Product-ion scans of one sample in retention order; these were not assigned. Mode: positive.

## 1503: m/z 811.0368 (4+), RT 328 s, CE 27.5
309.280 [999]  1054.066 [142]  741.902 [124]  2049.291 [122]  310.286 [109]  651.140 [106]  339.757 [95]  236.679 [88]  225.381 [77]  234.144 [71]

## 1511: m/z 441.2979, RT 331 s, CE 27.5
441.298 [999]  91.950 [274]  91.955 [161]  425.845 [150]  207.174 [128]  222.194 [123]  51.012 [106]

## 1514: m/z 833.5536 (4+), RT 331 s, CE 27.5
309.280 [999]  310.284 [221]  2454.534 [86]  307.265 [85]  631.438 [64]  433.381 [55]  278.327 [51]

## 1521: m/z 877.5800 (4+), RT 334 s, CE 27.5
309.279 [999]  310.282 [234]  611.014 [87]  930.348 [83]  528.707 [76]  277.334 [58]

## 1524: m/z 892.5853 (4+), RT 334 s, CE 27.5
309.280 [999]  310.282 [209]  508.206 [145]  3420.216 [133]  750.222 [125]  1033.006 [121]  943.539 [113]  584.718 [111]  283.264 [110]  720.006 [103]

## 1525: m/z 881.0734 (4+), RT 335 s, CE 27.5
309.280 [999]  310.281 [161]  744.456 [139]  377.770 [117]  473.045 [113]  422.416 [108]  265.110 [105]

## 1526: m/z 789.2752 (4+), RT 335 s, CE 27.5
309.279 [999]  310.281 [192]  1851.272 [141]  307.264 [128]  1864.638 [123]  489.019 [122]  691.935 [110]  603.230 [103]  683.738 [102]  522.830 [100]

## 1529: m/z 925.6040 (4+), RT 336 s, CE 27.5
309.280 [999]  337.275 [421]  310.284 [195]  1083.575 [72]  940.580 [71]  1489.859 [65]  490.048 [64]  716.211 [57]  327.202 [55]  475.690 [51]

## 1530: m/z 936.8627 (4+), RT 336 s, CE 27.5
309.279 [999]  310.283 [215]  3467.601 [83]  311.291 [66]  1269.156 [66]  764.370 [58]  283.174 [52]  283.263 [43]

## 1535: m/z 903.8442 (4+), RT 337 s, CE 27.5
309.280 [999]  310.283 [169]  2251.833 [104]  283.265 [85]  548.580 [69]  406.904 [68]  252.439 [61]

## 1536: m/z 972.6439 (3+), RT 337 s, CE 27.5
309.280 [999]  1514.684 [219]  1817.441 [205]  507.836 [197]  620.912 [192]  936.349 [188]  475.639 [175]  493.390 [168]  307.265 [165]  598.241 [165]

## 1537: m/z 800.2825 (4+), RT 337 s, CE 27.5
309.280 [999]  310.281 [150]  2869.897 [149]  782.571 [145]  2157.887 [113]  1492.501 [113]  1465.127 [111]  509.812 [103]  375.876 [95]  332.959 [81]

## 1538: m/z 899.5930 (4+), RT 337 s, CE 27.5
309.279 [999]  310.284 [225]  1596.670 [135]  3084.256 [123]  3085.405 [122]  3572.996 [117]  943.720 [97]  738.401 [94]  867.723 [92]  399.118 [76]

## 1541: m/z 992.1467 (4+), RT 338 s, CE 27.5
309.280 [999]  310.283 [181]  1964.476 [84]  508.356 [78]  327.205 [54]

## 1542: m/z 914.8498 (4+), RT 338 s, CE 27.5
309.280 [999]  310.282 [241]  327.203 [80]  3174.662 [73]  283.176 [70]  2462.147 [65]  336.770 [54]  664.235 [51]  432.100 [50]  635.508 [48]

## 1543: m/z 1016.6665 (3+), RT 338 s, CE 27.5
309.280 [999]  307.266 [348]  1560.502 [259]  310.285 [240]  1172.400 [207]  608.012 [181]  452.756 [177]  368.867 [150]  350.386 [145]  264.691 [127]

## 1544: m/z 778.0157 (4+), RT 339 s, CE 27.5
309.280 [999]  1316.546 [178]  310.285 [163]  2338.209 [154]  767.617 [134]  317.811 [126]  474.091 [120]  294.298 [108]

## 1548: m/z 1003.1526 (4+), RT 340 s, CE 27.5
309.280 [999]  310.284 [259]  997.497 [94]  710.108 [93]  639.493 [86]  503.406 [77]

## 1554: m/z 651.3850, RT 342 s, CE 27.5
651.386 [999]  91.949 [90]  223.020 [75]  104.993 [67]  62.982 [59]  221.004 [57]  91.955 [55]  116.993 [49]  159.004 [37]  132.989 [35]

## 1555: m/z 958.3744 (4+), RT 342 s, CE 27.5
309.280 [999]  310.283 [208]  1247.475 [76]  2817.712 [74]  307.264 [68]  2649.815 [64]  402.823 [58]  608.383 [50]  411.791 [44]

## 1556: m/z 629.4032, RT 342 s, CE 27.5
199.022 [999]  91.952 [804]  296.940 [198]  91.947 [190]  629.396 [187]  422.665 [183]  181.012 [165]  138.854 [144]  61.897 [140]

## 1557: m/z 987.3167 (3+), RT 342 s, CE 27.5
309.280 [999]  307.264 [160]  1574.543 [140]  880.241 [140]  310.285 [134]  398.852 [98]  202.865 [83]

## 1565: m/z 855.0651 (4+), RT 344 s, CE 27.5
309.279 [999]  651.386 [272]  310.283 [225]  1625.554 [107]  508.195 [100]  1785.480 [91]  1540.159 [88]  992.386 [83]  1471.074 [81]  431.035 [75]

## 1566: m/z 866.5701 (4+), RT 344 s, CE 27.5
309.280 [999]  310.284 [199]  3186.960 [112]  866.566 [100]  798.475 [82]  399.358 [70]

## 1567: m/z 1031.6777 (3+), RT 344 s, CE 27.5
309.280 [999]  310.284 [282]  3028.555 [239]  1198.185 [198]  785.870 [193]  496.051 [173]  508.405 [172]  313.638 [146]

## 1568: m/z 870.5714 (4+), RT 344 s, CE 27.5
309.280 [999]  3154.439 [198]  2719.991 [160]  1723.742 [144]  1101.086 [132]  310.282 [132]  283.264 [128]  666.890 [123]  652.020 [111]  497.632 [108]

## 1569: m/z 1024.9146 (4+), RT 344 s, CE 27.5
309.280 [999]  310.282 [707]  1597.419 [601]  906.779 [474]  2158.261 [456]  2259.255 [429]  685.367 [416]  1258.433 [397]  418.319 [292]

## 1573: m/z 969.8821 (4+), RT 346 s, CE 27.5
309.279 [999]  310.283 [173]  3350.337 [122]  3570.164 [109]  1778.965 [103]  2085.069 [101]  1042.206 [97]  461.207 [93]  1529.802 [91]  1372.092 [89]

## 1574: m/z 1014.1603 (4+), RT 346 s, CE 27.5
309.279 [999]  3006.559 [345]  3266.414 [281]  809.127 [267]  1759.615 [260]  779.229 [205]  317.226 [201]  348.398 [195]  310.283 [175]  282.679 [161]

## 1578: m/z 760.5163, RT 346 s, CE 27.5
148.004 [999]  184.074 [219]  502.263 [192]  89.060 [87]  309.280 [81]  91.955 [72]  91.949 [70]  133.087 [39]  395.255 [39]

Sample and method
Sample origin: Mus musculus
Instrument: Thermo Q Exactive Orbitrap
Run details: material: blood plasma; treatment: vehicle; medium: high-fat diet; chromatography: Reversed phase; Thermo Acclaim C30 (150 x 2.1mm,3um); diet: HFD; sample source: Plasma
Study: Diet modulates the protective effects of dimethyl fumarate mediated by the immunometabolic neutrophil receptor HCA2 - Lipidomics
